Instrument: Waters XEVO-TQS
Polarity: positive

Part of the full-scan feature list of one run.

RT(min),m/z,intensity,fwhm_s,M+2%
7.97,251.835,1.3e8,69,-
7.97,251.771,1.3e8,69,-
7.97,251.707,1.3e8,69,-
7.97,251.643,1.3e8,67,-
8.00,144.445,1.3e8,167,-
8.00,146.750,1.3e8,167,-
8.00,254.013,1.1e8,33,-
8.04,252.156,1.3e8,67,-
8.04,251.900,1.3e8,69,-
8.04,146.942,1.3e8,167,-
8.04,147.134,1.3e8,137,-
8.07,252.220,1.3e8,67,-
8.07,252.092,1.3e8,69,-
8.07,359.602,1.3e8,163,-
8.07,359.922,1.3e8,163,-
8.07,251.579,1.3e8,47,-
8.07,252.284,1.3e8,35,-
8.11,359.794,1.3e8,161,-
8.11,359.858,1.3e8,163,-
8.11,360.050,1.3e8,163,-
8.11,359.986,1.3e8,163,-
8.11,146.686,1.3e8,167,-
8.11,361.459,1.3e8,163,-
8.14,146.878,1.3e8,167,-
8.17,359.730,1.3e8,161,-
8.17,359.666,1.3e8,163,-
8.21,360.114,1.3e8,161,-
8.21,147.070,1.3e8,167,-
8.24,146.558,1.3e8,137,-
8.24,146.622,1.3e8,137,-
8.24,361.651,1.3e8,128,-
8.24,361.779,1.3e8,128,-
8.24,361.843,1.3e8,128,-
8.24,362.867,1.3e8,135,-
8.24,358.385,1.3e8,163,-
8.24,362.099,1.3e8,128,-
8.24,362.227,1.2e8,128,-
8.24,363.251,1.2e8,133,-
8.28,144.445,1.3e8,167,-
8.28,147.198,1.3e8,165,-
8.28,362.995,1.3e8,135,-
8.28,363.059,1.3e8,135,-
8.28,362.803,1.3e8,133,-
8.28,362.739,1.3e8,128,-
8.28,363.123,1.3e8,135,-
8.28,363.187,1.3e8,133,-
8.28,362.675,1.3e8,128,-
8.28,362.611,1.2e8,128,-
8.28,362.547,1.2e8,102,-
8.31,513.459,1.3e8,8,-
8.31,535.868,1.3e8,14,-
8.31,535.100,1.3e8,6,-
8.31,535.740,1.3e8,14,-
8.31,535.676,1.3e8,14,-
8.31,535.612,1.3e8,12,-
8.31,535.548,1.3e8,8,-
8.31,535.484,1.3e8,8,-
8.31,535.420,1.3e8,8,-
8.31,535.356,1.3e8,6,-
8.31,535.292,1.3e8,6,-
8.31,535.228,1.3e8,6,-
8.31,535.164,1.3e8,6,-
8.31,491.435,1.3e8,12,-
8.31,535.804,1.3e8,14,-
8.31,535.932,1.3e8,14,-
8.31,535.996,1.3e8,14,-
8.34,145.341,1.3e8,137,-
8.34,146.494,1.3e8,137,-
8.34,147.262,1.3e8,137,-
8.34,469.410,1.3e8,6,-
8.34,469.602,1.3e8,6,-
8.34,469.474,1.3e8,6,-
8.34,469.346,1.2e8,6,-
8.34,469.666,1.2e8,6,-
8.38,359.794,1.3e8,161,-
8.38,359.858,1.3e8,163,-
8.38,360.178,1.3e8,147,-
8.38,788.627,1.3e8,8,-
8.38,788.435,1.3e8,10,-
8.38,788.371,1.3e8,12,-
8.38,788.307,1.3e8,14,-
8.38,788.563,1.3e8,12,-
8.38,700.342,1.3e8,16,-
8.38,744.261,1.3e8,12,-
8.38,744.197,1.3e8,10,-
8.38,744.645,1.3e8,14,-
8.38,744.581,1.3e8,10,-
8.38,744.517,1.3e8,10,-
8.38,744.453,1.3e8,10,-
8.38,744.389,1.3e8,10,-
8.38,744.325,1.3e8,12,-
8.38,788.243,1.3e8,12,-
8.38,700.470,1.3e8,10,-
8.38,788.691,1.3e8,6,-
8.38,700.534,1.3e8,12,-
8.38,788.499,1.3e8,12,-
8.38,700.406,1.3e8,20,-
8.38,700.278,1.3e8,12,-
8.38,700.214,1.3e8,10,-
8.38,744.133,1.3e8,14,-
